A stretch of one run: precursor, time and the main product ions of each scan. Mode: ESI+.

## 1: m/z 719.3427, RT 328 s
104.052 = 25%, 110.072 = 31%, 120.082 = 55%, 129.101 = 100%, 136.075 = 35%, 137.080 = 19%, 147.115 = 17%, 149.071 = 16%, 159.089 = 19%, 169.095 = 17%, 172.114 = 18%, 173.092 = 17%, 175.120 = 17%, 201.082 = 18%, 217.081 = 24%, 225.100 = 23%, 226.086 = 18%, 233.164 = 31%, 237.125 = 19%, 240.097 = 31%, 240.128 = 20%, 244.090 = 20%, 254.145 = 19%, 258.114 = 22%, 260.104 = 24%, 261.087 = 20%, 261.152 = 17%, 329.145 = 18%, 373.178 = 17%, 421.165 = 22%, 475.260 = 25%, 537.253 = 18%, 573.226 = 18%, 625.825 = 20%, 626.836 = 19%, 668.907 = 17%

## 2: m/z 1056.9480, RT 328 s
104.053 = 35%, 129.102 = 61%, 130.109 = 18%, 149.076 = 27%, 183.114 = 18%, 186.123 = 23%, 187.144 = 59%, 201.121 = 19%, 214.152 = 23%, 226.084 = 18%, 229.118 = 20%, 229.140 = 20%, 232.108 = 21%, 240.134 = 17%, 243.079 = 26%, 243.134 = 19%, 244.089 = 20%, 260.105 = 100%, 261.109 = 39%, 261.154 = 21%, 300.117 = 28%, 373.188 = 44%, 383.162 = 19%, 401.166 = 19%, 443.259 = 19%, 475.230 = 18%, 540.308 = 18%, 620.326 = 23%, 668.891 = 21%, 674.895 = 26%, 717.915 = 17%, 723.919 = 22%, 731.898 = 18%, 731.927 = 26%, 752.376 = 20%, 872.157 = 18%

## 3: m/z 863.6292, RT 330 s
120.080 = 62%, 121.088 = 25%, 129.067 = 33%, 129.101 = 100%, 130.052 = 34%, 130.098 = 34%, 136.076 = 58%, 149.076 = 34%, 173.128 = 31%, 183.113 = 37%, 183.153 = 25%, 187.145 = 37%, 197.100 = 28%, 197.125 = 27%, 201.121 = 39%, 203.070 = 26%, 212.108 = 34%, 213.080 = 30%, 226.156 = 28%, 233.162 = 28%, 235.108 = 27%, 240.095 = 78%, 241.132 = 28%, 249.117 = 27%, 258.109 = 66%, 260.113 = 27%, 261.104 = 50%, 261.162 = 44%, 282.114 = 27%, 311.141 = 31%, 329.153 = 26%, 413.221 = 40%, 515.307 = 27%, 622.301 = 27%, 668.905 = 29%, 772.855 = 29%

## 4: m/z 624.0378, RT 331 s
269.933 = 1%, 288.931 = 1%, 289.945 = 1%, 290.930 = 2%, 311.948 = 1%, 331.954 = 2%, 351.961 = 2%, 353.958 = 1%, 373.969 = 1%, 393.972 = 3%, 395.963 = 1%, 413.976 = 3%, 415.973 = 2%, 455.988 = 3%, 456.987 = 1%, 457.981 = 2%, 475.989 = 3%, 477.987 = 5%, 478.988 = 1%, 540.005 = 17%, 541.010 = 3%, 558.015 = 6%, 559.018 = 1%, 622.029 = 100%, 624.032 = 3%

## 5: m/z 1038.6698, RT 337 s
120.082 = 29%, 127.083 = 24%, 129.101 = 53%, 143.119 = 25%, 149.071 = 30%, 155.081 = 25%, 169.131 = 50%, 226.117 = 35%, 244.132 = 35%, 256.123 = 22%, 260.105 = 45%, 287.136 = 22%, 296.133 = 22%, 312.153 = 42%, 326.179 = 28%, 327.127 = 27%, 331.158 = 100%, 346.177 = 28%, 357.187 = 22%, 372.229 = 24%, 373.181 = 29%, 383.163 = 22%, 384.152 = 29%, 513.236 = 25%, 574.280 = 24%, 591.307 = 23%, 644.344 = 67%, 644.867 = 35%, 666.369 = 22%, 675.393 = 27%, 694.326 = 30%, 830.994 = 35%, 836.943 = 28%, 903.471 = 24%, 1020.864 = 23%, 1036.544 = 25%

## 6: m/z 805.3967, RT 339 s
104.050 = 26%, 120.080 = 90%, 129.066 = 20%, 129.102 = 49%, 136.076 = 29%, 157.097 = 19%, 169.129 = 21%, 175.120 = 27%, 187.106 = 100%, 215.102 = 74%, 215.136 = 24%, 233.163 = 31%, 262.153 = 22%, 265.106 = 19%, 306.165 = 19%, 312.176 = 20%, 316.176 = 22%, 317.147 = 38%, 318.154 = 20%, 323.168 = 19%, 362.167 = 31%, 363.183 = 27%, 399.223 = 20%, 401.211 = 20%, 408.186 = 28%, 425.209 = 20%, 426.210 = 21%, 475.252 = 29%, 541.266 = 21%, 554.266 = 23%, 594.306 = 21%, 624.250 = 21%, 689.848 = 23%, 717.330 = 29%, 718.319 = 24%, 796.383 = 19%

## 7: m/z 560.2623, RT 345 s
208.002 = 2%, 242.013 = 3%, 244.125 = 2%, 293.228 = 2%, 295.241 = 2%, 317.223 = 2%, 319.229 = 2%, 320.239 = 2%, 337.253 = 7%, 338.259 = 3%, 344.112 = 2%, 370.075 = 2%, 403.097 = 2%, 439.106 = 2%, 488.217 = 3%, 504.211 = 6%, 505.220 = 4%, 506.230 = 15%, 507.238 = 7%, 516.185 = 2%, 517.185 = 2%, 518.208 = 2%, 520.747 = 2%, 522.212 = 3%, 523.239 = 2%, 524.238 = 11%, 525.240 = 4%, 536.218 = 2%, 536.248 = 2%, 552.196 = 2%, 553.295 = 2%, 554.245 = 13%, 555.251 = 7%, 557.245 = 7%, 558.237 = 11%, 560.264 = 100%

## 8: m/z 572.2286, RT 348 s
98.094 = 12%, 138.132 = 12%, 145.052 = 12%, 201.121 = 20%, 203.999 = 12%, 229.153 = 13%, 283.141 = 12%, 311.032 = 12%, 382.657 = 15%, 394.177 = 14%, 410.084 = 12%, 454.083 = 13%, 454.193 = 12%, 468.203 = 16%, 500.154 = 15%, 514.160 = 22%, 514.198 = 13%, 516.182 = 100%, 516.274 = 14%, 517.187 = 19%, 518.187 = 14%, 519.172 = 15%, 530.301 = 15%, 534.193 = 24%, 536.190 = 12%, 536.244 = 25%, 538.217 = 17%, 538.272 = 13%, 552.208 = 40%, 553.197 = 17%, 554.239 = 100%, 555.247 = 46%, 565.221 = 12%, 569.260 = 13%, 570.217 = 27%, 572.229 = 17%

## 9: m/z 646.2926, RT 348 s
103.056 = 3%, 107.089 = 3%, 110.070 = 3%, 112.091 = 4%, 120.080 = 4%, 124.084 = 3%, 126.025 = 3%, 159.087 = 5%, 184.992 = 3%, 199.066 = 6%, 200.140 = 3%, 258.119 = 3%, 319.211 = 4%, 348.198 = 3%, 365.658 = 3%, 389.210 = 3%, 399.239 = 3%, 407.224 = 6%, 446.145 = 3%, 454.707 = 3%, 479.001 = 3%, 498.171 = 3%, 513.163 = 3%, 536.222 = 5%, 552.785 = 3%, 554.247 = 100%, 555.249 = 37%, 556.243 = 18%, 558.241 = 5%, 560.265 = 4%, 569.773 = 3%, 572.254 = 15%, 582.719 = 3%, 604.221 = 3%, 615.288 = 3%, 644.011 = 7%

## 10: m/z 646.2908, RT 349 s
105.072 = 3%, 120.078 = 12%, 177.135 = 4%, 195.083 = 5%, 199.143 = 5%, 233.065 = 3%, 260.190 = 3%, 264.730 = 4%, 287.126 = 3%, 311.173 = 3%, 329.223 = 3%, 331.216 = 4%, 344.187 = 3%, 363.671 = 3%, 390.991 = 3%, 394.730 = 4%, 400.219 = 3%, 411.282 = 3%, 430.375 = 3%, 502.034 = 4%, 518.188 = 4%, 518.222 = 6%, 552.225 = 4%, 554.245 = 100%, 554.644 = 5%, 555.246 = 40%, 556.238 = 9%, 557.242 = 5%, 560.272 = 8%, 570.328 = 3%, 572.256 = 4%, 596.219 = 3%, 612.866 = 4%, 626.226 = 3%, 643.819 = 3%, 644.014 = 7%

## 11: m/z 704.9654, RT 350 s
104.053 = 37%, 110.070 = 33%, 129.102 = 100%, 130.103 = 27%, 136.076 = 60%, 137.079 = 25%, 149.072 = 35%, 175.120 = 34%, 186.126 = 27%, 187.142 = 58%, 197.128 = 34%, 199.069 = 37%, 201.122 = 37%, 209.092 = 30%, 215.137 = 50%, 226.123 = 25%, 240.134 = 36%, 243.077 = 24%, 260.103 = 71%, 278.110 = 24%, 286.104 = 33%, 300.114 = 28%, 312.159 = 29%, 313.154 = 27%, 325.190 = 24%, 374.189 = 26%, 453.800 = 25%, 521.251 = 25%, 525.659 = 27%, 554.242 = 51%, 595.887 = 29%, 604.386 = 25%, 656.368 = 27%, 668.909 = 25%, 669.391 = 31%, 700.065 = 25%

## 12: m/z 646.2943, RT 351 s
110.072 = 7%, 120.080 = 7%, 123.090 = 5%, 126.096 = 5%, 129.103 = 7%, 130.103 = 6%, 159.089 = 7%, 175.072 = 6%, 179.047 = 10%, 187.100 = 5%, 213.080 = 5%, 233.169 = 5%, 243.126 = 5%, 293.183 = 5%, 353.203 = 5%, 401.237 = 6%, 478.665 = 5%, 479.223 = 5%, 480.530 = 5%, 497.065 = 5%, 529.192 = 6%, 531.222 = 5%, 537.234 = 6%, 554.244 = 100%, 554.336 = 7%, 555.253 = 25%, 556.234 = 8%, 557.258 = 12%, 560.259 = 7%, 572.262 = 14%, 576.189 = 5%, 576.290 = 5%, 612.339 = 5%, 618.145 = 6%, 640.713 = 5%, 644.014 = 11%

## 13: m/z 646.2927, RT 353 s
95.063 = 8%, 110.075 = 8%, 120.080 = 16%, 129.101 = 14%, 133.064 = 8%, 147.077 = 8%, 166.156 = 8%, 170.022 = 8%, 175.117 = 11%, 179.053 = 8%, 183.119 = 9%, 227.073 = 8%, 231.106 = 8%, 342.160 = 9%, 363.117 = 8%, 401.732 = 8%, 430.187 = 8%, 448.123 = 11%, 452.185 = 8%, 459.464 = 8%, 471.188 = 9%, 508.889 = 8%, 527.751 = 9%, 529.732 = 8%, 537.709 = 8%, 554.244 = 100%, 555.248 = 44%, 556.242 = 17%, 560.261 = 10%, 561.269 = 10%, 572.254 = 11%, 600.216 = 8%, 622.010 = 12%, 633.224 = 9%, 634.331 = 8%, 644.013 = 24%

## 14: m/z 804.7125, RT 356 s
110.069 = 49%, 120.081 = 100%, 129.103 = 39%, 136.076 = 45%, 185.093 = 25%, 195.113 = 27%, 199.105 = 26%, 200.139 = 27%, 213.124 = 26%, 215.092 = 28%, 221.113 = 31%, 227.105 = 24%, 227.147 = 28%, 229.123 = 32%, 230.079 = 24%, 253.120 = 22%, 272.162 = 30%, 302.184 = 28%, 318.161 = 71%, 320.186 = 27%, 358.190 = 28%, 408.164 = 24%, 429.204 = 23%, 446.275 = 30%, 461.218 = 23%, 463.274 = 26%, 500.301 = 25%, 536.257 = 23%, 551.265 = 23%, 575.301 = 30%, 578.303 = 24%, 635.935 = 23%, 726.339 = 25%, 729.411 = 30%, 752.389 = 23%, 795.376 = 22%

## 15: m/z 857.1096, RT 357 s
101.071 = 45%, 110.071 = 26%, 120.079 = 64%, 129.104 = 48%, 136.078 = 38%, 157.063 = 29%, 171.108 = 27%, 183.150 = 28%, 185.134 = 27%, 187.145 = 31%, 201.122 = 27%, 212.102 = 25%, 217.080 = 34%, 235.123 = 25%, 245.076 = 100%, 257.125 = 28%, 260.103 = 31%, 298.122 = 26%, 301.181 = 26%, 318.124 = 28%, 359.156 = 25%, 402.714 = 29%, 492.746 = 56%, 497.212 = 33%, 499.239 = 40%, 525.250 = 31%, 549.278 = 28%, 554.240 = 25%, 599.255 = 25%, 606.311 = 37%, 624.606 = 25%, 655.344 = 26%, 663.336 = 28%, 704.897 = 26%, 714.350 = 30%, 725.919 = 29%

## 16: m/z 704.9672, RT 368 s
104.055 = 21%, 110.071 = 39%, 129.102 = 100%, 136.075 = 35%, 145.099 = 13%, 153.102 = 14%, 157.062 = 16%, 195.116 = 15%, 197.124 = 15%, 201.122 = 16%, 203.068 = 22%, 205.099 = 14%, 207.151 = 16%, 212.131 = 14%, 215.136 = 35%, 223.154 = 28%, 228.174 = 21%, 233.137 = 16%, 239.149 = 17%, 243.080 = 18%, 251.149 = 13%, 260.105 = 43%, 268.150 = 17%, 282.105 = 14%, 292.128 = 14%, 300.114 = 32%, 304.115 = 17%, 383.157 = 17%, 443.267 = 13%, 491.671 = 13%, 535.847 = 13%, 556.331 = 15%, 586.395 = 17%, 619.362 = 14%, 644.016 = 21%, 655.018 = 13%

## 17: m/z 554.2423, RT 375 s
120.084 = 13%, 121.087 = 16%, 129.100 = 24%, 167.014 = 13%, 169.057 = 12%, 195.112 = 12%, 206.937 = 13%, 249.173 = 13%, 306.918 = 21%, 321.138 = 12%, 326.833 = 12%, 326.966 = 13%, 332.706 = 12%, 358.651 = 12%, 374.205 = 13%, 375.122 = 13%, 386.024 = 12%, 386.943 = 16%, 391.931 = 13%, 392.242 = 12%, 396.669 = 15%, 407.894 = 16%, 410.285 = 13%, 413.403 = 14%, 470.820 = 13%, 494.070 = 14%, 512.292 = 12%, 518.238 = 13%, 519.238 = 12%, 525.749 = 13%, 531.249 = 13%, 536.240 = 13%, 536.281 = 12%, 537.236 = 21%, 538.224 = 13%, 554.241 = 100%

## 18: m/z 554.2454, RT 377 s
120.078 = 12%, 121.107 = 12%, 129.098 = 16%, 140.014 = 14%, 154.050 = 13%, 168.107 = 12%, 182.096 = 12%, 217.137 = 12%, 221.094 = 12%, 227.088 = 12%, 251.115 = 11%, 258.178 = 11%, 277.944 = 12%, 285.167 = 12%, 287.143 = 12%, 294.009 = 14%, 310.993 = 12%, 327.888 = 13%, 371.189 = 14%, 377.296 = 14%, 380.204 = 12%, 395.161 = 13%, 403.925 = 11%, 428.223 = 12%, 431.168 = 12%, 445.524 = 11%, 446.994 = 13%, 480.016 = 14%, 488.182 = 12%, 491.547 = 11%, 496.222 = 13%, 500.217 = 13%, 511.712 = 12%, 536.225 = 22%, 547.761 = 18%, 554.245 = 100%

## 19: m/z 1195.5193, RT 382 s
110.070 = 49%, 120.080 = 100%, 121.083 = 49%, 129.101 = 38%, 136.073 = 39%, 141.108 = 26%, 169.095 = 37%, 183.144 = 29%, 185.162 = 26%, 187.105 = 68%, 191.118 = 27%, 216.102 = 27%, 249.151 = 33%, 284.131 = 35%, 462.265 = 25%, 469.259 = 28%, 512.246 = 36%, 517.919 = 33%, 523.866 = 27%, 527.289 = 34%, 546.487 = 32%, 546.602 = 33%, 550.087 = 30%, 555.478 = 33%, 582.104 = 26%, 659.079 = 35%, 664.321 = 31%, 666.843 = 33%, 694.122 = 25%, 694.606 = 31%, 738.341 = 27%, 746.029 = 32%, 757.313 = 29%, 840.130 = 33%, 887.445 = 35%, 1172.294 = 26%

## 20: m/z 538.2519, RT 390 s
136.077 = 12%, 148.003 = 39%, 156.080 = 11%, 173.150 = 13%, 186.084 = 12%, 264.918 = 12%, 271.026 = 13%, 284.968 = 14%, 302.156 = 14%, 322.076 = 16%, 340.891 = 11%, 349.294 = 11%, 368.999 = 13%, 372.936 = 16%, 374.044 = 13%, 379.029 = 13%, 381.121 = 14%, 390.211 = 15%, 394.269 = 12%, 410.197 = 13%, 413.270 = 18%, 413.913 = 14%, 414.691 = 12%, 422.738 = 12%, 422.963 = 13%, 423.188 = 14%, 438.818 = 12%, 447.891 = 12%, 451.127 = 11%, 502.225 = 25%, 503.341 = 12%, 505.267 = 14%, 507.031 = 12%, 520.237 = 15%, 521.234 = 19%, 538.251 = 100%

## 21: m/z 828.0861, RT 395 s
110.071 = 28%, 120.080 = 46%, 129.101 = 80%, 136.077 = 66%, 141.102 = 41%, 157.131 = 26%, 159.091 = 43%, 169.096 = 62%, 173.131 = 37%, 201.120 = 27%, 207.116 = 25%, 213.091 = 48%, 217.135 = 31%, 218.098 = 25%, 226.115 = 49%, 228.133 = 30%, 229.115 = 36%, 240.133 = 44%, 243.130 = 25%, 246.088 = 48%, 258.144 = 100%, 319.154 = 25%, 325.183 = 36%, 341.240 = 26%, 342.205 = 35%, 354.165 = 39%, 409.178 = 37%, 426.236 = 75%, 436.222 = 26%, 501.268 = 26%, 517.269 = 38%, 542.283 = 34%, 683.367 = 25%, 684.384 = 24%, 713.374 = 27%, 812.412 = 27%

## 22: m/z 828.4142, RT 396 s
102.055 = 30%, 110.072 = 100%, 120.080 = 92%, 129.102 = 96%, 136.075 = 78%, 140.085 = 28%, 159.076 = 59%, 159.090 = 31%, 169.095 = 48%, 199.106 = 30%, 201.123 = 33%, 207.115 = 44%, 213.092 = 29%, 216.131 = 29%, 226.118 = 41%, 227.103 = 28%, 240.133 = 29%, 242.181 = 32%, 243.129 = 40%, 252.131 = 32%, 258.144 = 85%, 259.102 = 33%, 262.122 = 30%, 274.131 = 35%, 283.144 = 28%, 386.182 = 28%, 398.206 = 28%, 429.228 = 32%, 430.249 = 31%, 624.305 = 29%, 656.314 = 28%, 657.355 = 28%, 754.357 = 28%, 806.762 = 30%, 812.420 = 52%, 818.386 = 35%

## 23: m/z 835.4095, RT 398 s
110.070 = 28%, 120.081 = 98%, 129.100 = 98%, 130.050 = 29%, 130.108 = 34%, 136.073 = 100%, 159.091 = 52%, 171.078 = 30%, 185.086 = 29%, 185.126 = 27%, 187.143 = 30%, 199.186 = 27%, 201.089 = 30%, 207.091 = 27%, 215.107 = 30%, 217.086 = 40%, 227.112 = 31%, 228.131 = 29%, 229.115 = 26%, 231.101 = 28%, 256.135 = 28%, 269.111 = 28%, 326.144 = 25%, 326.173 = 29%, 336.110 = 25%, 359.203 = 40%, 383.223 = 26%, 403.753 = 27%, 407.227 = 28%, 411.177 = 27%, 471.192 = 27%, 559.271 = 27%, 629.323 = 35%, 637.329 = 29%, 730.405 = 28%, 732.652 = 25%

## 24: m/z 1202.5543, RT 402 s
101.068 = 15%, 103.052 = 16%, 110.073 = 16%, 120.082 = 100%, 121.082 = 17%, 129.101 = 42%, 136.074 = 45%, 137.079 = 15%, 155.090 = 16%, 183.149 = 25%, 187.066 = 20%, 187.107 = 27%, 191.122 = 17%, 202.078 = 14%, 211.144 = 16%, 213.085 = 18%, 221.130 = 15%, 231.122 = 17%, 240.132 = 20%, 259.109 = 17%, 266.161 = 22%, 276.129 = 29%, 330.143 = 15%, 387.205 = 15%, 433.212 = 20%, 474.271 = 17%, 503.220 = 16%, 556.092 = 15%, 590.300 = 16%, 633.578 = 15%, 808.419 = 15%, 887.469 = 19%, 909.823 = 15%, 1166.298 = 15%, 1183.139 = 15%, 1195.659 = 15%

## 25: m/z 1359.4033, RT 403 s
120.081 = 100%, 129.102 = 46%, 136.074 = 44%, 159.077 = 30%, 173.092 = 30%, 183.077 = 19%, 183.149 = 20%, 185.163 = 28%, 186.091 = 19%, 201.126 = 29%, 211.147 = 31%, 226.154 = 20%, 231.119 = 23%, 266.164 = 24%, 284.118 = 22%, 297.190 = 19%, 355.187 = 21%, 439.231 = 18%, 525.786 = 21%, 642.350 = 24%, 687.360 = 20%, 1258.622 = 19%, 1336.962 = 21%, 1341.097 = 19%, 1342.856 = 19%, 1346.885 = 21%, 1353.803 = 26%, 1355.399 = 40%, 1355.528 = 23%, 1355.627 = 25%, 1356.647 = 31%, 1356.948 = 26%, 1357.379 = 31%, 1357.826 = 28%

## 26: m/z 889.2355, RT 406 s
102.052 = 15%, 110.071 = 26%, 120.082 = 25%, 129.102 = 100%, 130.062 = 17%, 132.085 = 15%, 136.074 = 64%, 155.081 = 15%, 171.118 = 15%, 209.087 = 14%, 212.106 = 18%, 213.083 = 14%, 213.164 = 14%, 217.129 = 24%, 221.094 = 15%, 226.113 = 15%, 227.103 = 15%, 240.135 = 27%, 258.104 = 15%, 283.144 = 14%, 288.122 = 16%, 344.139 = 23%, 344.193 = 15%, 373.158 = 21%, 373.196 = 15%, 379.176 = 14%, 399.236 = 15%, 432.174 = 15%, 455.215 = 14%, 466.984 = 14%, 471.308 = 18%, 511.622 = 14%, 688.324 = 17%, 793.947 = 17%, 808.776 = 15%, 870.458 = 14%

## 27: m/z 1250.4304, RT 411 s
98.063 = 19%, 110.074 = 20%, 111.069 = 18%, 120.081 = 100%, 129.101 = 44%, 136.074 = 27%, 159.073 = 17%, 165.098 = 18%, 167.117 = 17%, 183.115 = 22%, 183.148 = 23%, 201.128 = 25%, 211.145 = 20%, 226.153 = 52%, 227.153 = 18%, 240.128 = 19%, 259.114 = 18%, 297.183 = 18%, 325.192 = 20%, 335.138 = 18%, 403.198 = 18%, 406.204 = 21%, 448.224 = 18%, 580.175 = 19%, 754.358 = 17%, 1215.657 = 21%, 1244.183 = 21%, 1245.671 = 19%, 1248.539 = 19%

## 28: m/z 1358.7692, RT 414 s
110.072 = 26%, 120.082 = 100%, 129.068 = 27%, 129.102 = 67%, 136.077 = 68%, 233.128 = 24%, 258.142 = 24%, 266.153 = 33%, 276.134 = 24%, 276.166 = 30%, 334.143 = 23%, 359.217 = 22%, 411.257 = 25%, 474.232 = 24%, 550.091 = 45%, 946.921 = 22%, 1289.831 = 22%, 1290.309 = 22%, 1331.119 = 23%, 1335.268 = 23%, 1344.593 = 22%, 1345.702 = 23%, 1348.091 = 33%, 1351.622 = 23%, 1353.996 = 23%, 1354.382 = 23%, 1354.741 = 40%, 1354.792 = 23%, 1355.351 = 24%, 1355.919 = 23%, 1356.038 = 31%, 1356.448 = 22%, 1356.705 = 30%, 1356.843 = 23%, 1357.005 = 22%

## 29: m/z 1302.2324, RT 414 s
110.070 = 30%, 120.081 = 100%, 121.081 = 44%, 129.100 = 46%, 136.076 = 23%, 137.078 = 25%, 138.066 = 23%, 183.151 = 31%, 187.069 = 32%, 211.143 = 31%, 226.118 = 30%, 235.108 = 22%, 243.137 = 22%, 266.156 = 23%, 334.141 = 28%, 396.262 = 23%, 405.182 = 21%, 578.288 = 29%, 583.287 = 21%, 694.347 = 22%, 1071.117 = 23%, 1191.444 = 24%, 1215.567 = 22%, 1229.715 = 26%, 1263.676 = 22%, 1279.394 = 20%, 1280.351 = 23%, 1281.118 = 23%, 1298.035 = 26%

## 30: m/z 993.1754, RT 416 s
120.082 = 66%, 129.102 = 100%, 132.076 = 23%, 136.080 = 44%, 171.115 = 36%, 185.164 = 30%, 186.090 = 27%, 187.106 = 39%, 215.102 = 38%, 217.130 = 22%, 229.115 = 28%, 242.186 = 23%, 243.143 = 34%, 267.142 = 22%, 272.118 = 23%, 273.124 = 33%, 343.157 = 23%, 352.172 = 27%, 382.167 = 24%, 400.226 = 26%, 469.193 = 32%, 571.766 = 23%, 591.279 = 26%, 603.194 = 24%, 639.316 = 26%, 706.861 = 22%, 712.574 = 25%, 719.150 = 22%, 723.325 = 24%, 801.435 = 23%, 807.610 = 22%, 847.431 = 24%, 854.438 = 26%, 886.586 = 26%, 922.380 = 24%, 931.964 = 31%

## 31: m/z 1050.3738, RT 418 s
114.054 = 21%, 120.082 = 71%, 129.102 = 19%, 133.060 = 34%, 136.075 = 34%, 159.078 = 20%, 171.112 = 19%, 183.111 = 18%, 199.108 = 32%, 201.086 = 18%, 203.100 = 18%, 216.098 = 34%, 226.083 = 22%, 227.069 = 19%, 227.102 = 28%, 228.137 = 22%, 229.081 = 48%, 229.116 = 30%, 235.105 = 33%, 244.091 = 100%, 245.095 = 18%, 245.126 = 19%, 246.108 = 62%, 302.096 = 19%, 319.197 = 19%, 326.173 = 18%, 340.149 = 26%, 344.120 = 18%, 357.139 = 68%, 357.169 = 46%, 358.138 = 26%, 374.171 = 26%, 458.203 = 22%, 470.226 = 30%, 571.270 = 23%, 709.332 = 21%

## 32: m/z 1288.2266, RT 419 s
120.082 = 62%, 129.105 = 25%, 136.073 = 27%, 183.112 = 20%, 215.100 = 31%, 217.134 = 30%, 229.086 = 45%, 229.114 = 22%, 244.093 = 100%, 245.091 = 34%, 246.110 = 40%, 250.119 = 32%, 254.147 = 21%, 284.124 = 24%, 312.149 = 26%, 329.186 = 20%, 357.140 = 48%, 357.167 = 33%, 358.143 = 35%, 358.179 = 21%, 428.139 = 34%, 440.223 = 20%, 453.174 = 22%, 458.181 = 29%, 470.222 = 31%, 471.228 = 20%, 487.224 = 24%, 550.490 = 29%, 554.241 = 21%, 595.216 = 21%, 829.343 = 32%, 831.372 = 30%, 842.624 = 23%, 907.622 = 21%, 919.116 = 24%, 1210.827 = 27%

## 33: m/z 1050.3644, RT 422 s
102.056 = 15%, 120.081 = 60%, 129.101 = 24%, 133.061 = 19%, 136.075 = 30%, 159.076 = 15%, 186.087 = 13%, 187.069 = 17%, 187.147 = 15%, 199.106 = 21%, 216.097 = 22%, 226.083 = 18%, 227.069 = 12%, 227.100 = 26%, 229.082 = 40%, 235.107 = 27%, 244.093 = 100%, 245.094 = 15%, 246.107 = 30%, 250.118 = 16%, 277.116 = 13%, 278.113 = 17%, 319.196 = 22%, 357.141 = 45%, 357.169 = 27%, 358.140 = 16%, 359.170 = 16%, 374.169 = 21%, 428.145 = 13%, 470.225 = 23%, 471.225 = 12%, 488.203 = 17%, 581.283 = 16%, 688.297 = 14%, 709.337 = 15%, 808.402 = 13%

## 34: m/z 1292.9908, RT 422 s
120.080 = 42%, 129.101 = 22%, 133.059 = 16%, 136.074 = 16%, 199.068 = 16%, 199.104 = 18%, 201.085 = 15%, 218.151 = 25%, 227.104 = 16%, 228.134 = 15%, 229.083 = 41%, 242.149 = 17%, 244.092 = 100%, 246.108 = 36%, 247.069 = 17%, 302.097 = 18%, 319.202 = 19%, 340.147 = 16%, 357.138 = 95%, 357.171 = 26%, 369.173 = 15%, 399.191 = 32%, 410.126 = 15%, 442.228 = 17%, 450.239 = 17%, 458.191 = 15%, 470.220 = 20%, 471.229 = 21%, 488.200 = 15%, 523.218 = 20%, 528.228 = 15%, 557.253 = 16%, 571.269 = 25%, 581.271 = 20%, 683.322 = 15%, 1158.333 = 15%

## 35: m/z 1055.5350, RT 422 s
114.054 = 29%, 120.081 = 45%, 129.101 = 44%, 133.060 = 16%, 136.076 = 45%, 159.077 = 21%, 181.093 = 20%, 187.144 = 16%, 197.124 = 22%, 199.106 = 19%, 215.137 = 23%, 217.138 = 19%, 226.085 = 34%, 227.070 = 17%, 227.102 = 26%, 228.141 = 18%, 229.082 = 23%, 235.110 = 21%, 242.147 = 21%, 244.093 = 100%, 245.092 = 30%, 246.109 = 37%, 249.121 = 20%, 258.110 = 18%, 265.116 = 17%, 312.148 = 22%, 319.196 = 17%, 357.140 = 54%, 359.170 = 19%, 374.170 = 32%, 470.220 = 39%, 571.276 = 20%, 682.289 = 18%, 700.320 = 18%, 803.376 = 17%, 858.423 = 18%

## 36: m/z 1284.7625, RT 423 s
120.081 = 20%, 136.076 = 23%, 137.081 = 17%, 186.083 = 16%, 191.103 = 34%, 199.071 = 18%, 201.121 = 17%, 214.153 = 15%, 216.098 = 23%, 227.096 = 15%, 228.135 = 29%, 229.084 = 37%, 233.094 = 18%, 244.093 = 100%, 246.103 = 39%, 325.154 = 19%, 340.151 = 26%, 357.140 = 70%, 358.172 = 17%, 387.192 = 19%, 440.215 = 21%, 454.229 = 16%, 470.227 = 29%, 489.191 = 17%, 506.217 = 19%, 529.236 = 29%, 571.261 = 23%, 581.229 = 18%, 583.277 = 19%, 603.269 = 28%, 644.241 = 17%, 659.094 = 20%, 687.328 = 19%, 687.367 = 19%, 907.430 = 16%, 1212.108 = 15%

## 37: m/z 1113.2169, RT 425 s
104.054 = 32%, 114.058 = 24%, 120.080 = 69%, 121.083 = 26%, 129.101 = 30%, 133.061 = 36%, 136.074 = 45%, 173.088 = 21%, 191.101 = 34%, 199.109 = 42%, 215.138 = 23%, 216.097 = 43%, 226.079 = 29%, 227.102 = 31%, 229.082 = 51%, 232.117 = 22%, 233.093 = 25%, 235.105 = 39%, 244.091 = 100%, 245.096 = 44%, 246.108 = 90%, 250.120 = 25%, 304.144 = 22%, 312.148 = 22%, 322.148 = 36%, 340.142 = 24%, 357.142 = 69%, 357.176 = 47%, 358.141 = 30%, 364.132 = 21%, 371.192 = 22%, 374.165 = 22%, 453.178 = 39%, 470.220 = 32%, 488.207 = 23%, 682.304 = 22%

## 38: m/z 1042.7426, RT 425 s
120.080 = 75%, 129.102 = 55%, 133.062 = 27%, 136.075 = 32%, 173.054 = 25%, 183.150 = 21%, 187.068 = 22%, 199.111 = 26%, 201.088 = 22%, 201.125 = 27%, 211.103 = 23%, 225.125 = 27%, 229.082 = 58%, 229.115 = 22%, 233.091 = 27%, 235.107 = 31%, 241.081 = 34%, 244.092 = 100%, 246.106 = 48%, 258.110 = 27%, 263.092 = 23%, 264.101 = 22%, 278.110 = 24%, 293.112 = 23%, 310.137 = 27%, 342.166 = 27%, 343.156 = 27%, 357.145 = 65%, 358.129 = 27%, 360.135 = 24%, 374.172 = 29%, 442.228 = 23%, 488.205 = 21%, 540.225 = 25%, 803.390 = 31%, 885.887 = 22%

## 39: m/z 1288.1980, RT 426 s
101.071 = 19%, 114.059 = 23%, 129.103 = 27%, 136.074 = 35%, 183.115 = 18%, 214.148 = 18%, 217.139 = 20%, 227.066 = 21%, 227.102 = 34%, 228.136 = 23%, 229.082 = 29%, 230.084 = 18%, 242.150 = 18%, 244.095 = 80%, 245.094 = 28%, 246.106 = 38%, 326.129 = 30%, 353.187 = 24%, 357.141 = 100%, 358.140 = 22%, 359.149 = 20%, 359.174 = 20%, 375.219 = 18%, 428.334 = 18%, 441.207 = 21%, 460.237 = 22%, 470.220 = 18%, 476.247 = 20%, 571.274 = 35%, 572.264 = 20%, 684.314 = 18%, 1034.922 = 21%, 1135.895 = 23%, 1139.298 = 18%, 1236.971 = 19%, 1286.061 = 18%

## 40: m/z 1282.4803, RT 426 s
114.056 = 25%, 120.082 = 22%, 129.101 = 20%, 136.075 = 34%, 187.067 = 21%, 191.102 = 35%, 219.152 = 18%, 226.085 = 28%, 227.064 = 18%, 228.136 = 18%, 229.080 = 19%, 230.084 = 23%, 241.094 = 18%, 242.151 = 28%, 244.092 = 100%, 246.107 = 32%, 259.095 = 21%, 312.150 = 22%, 326.136 = 22%, 353.185 = 19%, 357.141 = 65%, 357.172 = 67%, 358.140 = 27%, 375.194 = 22%, 391.152 = 19%, 401.166 = 19%, 458.179 = 23%, 470.220 = 54%, 528.233 = 26%, 557.264 = 22%, 563.224 = 19%, 564.226 = 20%, 571.274 = 26%, 582.236 = 19%, 682.314 = 29%, 829.396 = 21%

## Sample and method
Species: Mus musculus
Instrument: maXis
Preparation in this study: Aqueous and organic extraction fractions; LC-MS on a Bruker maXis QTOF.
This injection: extract: aqueous
Data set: Mouse dataset
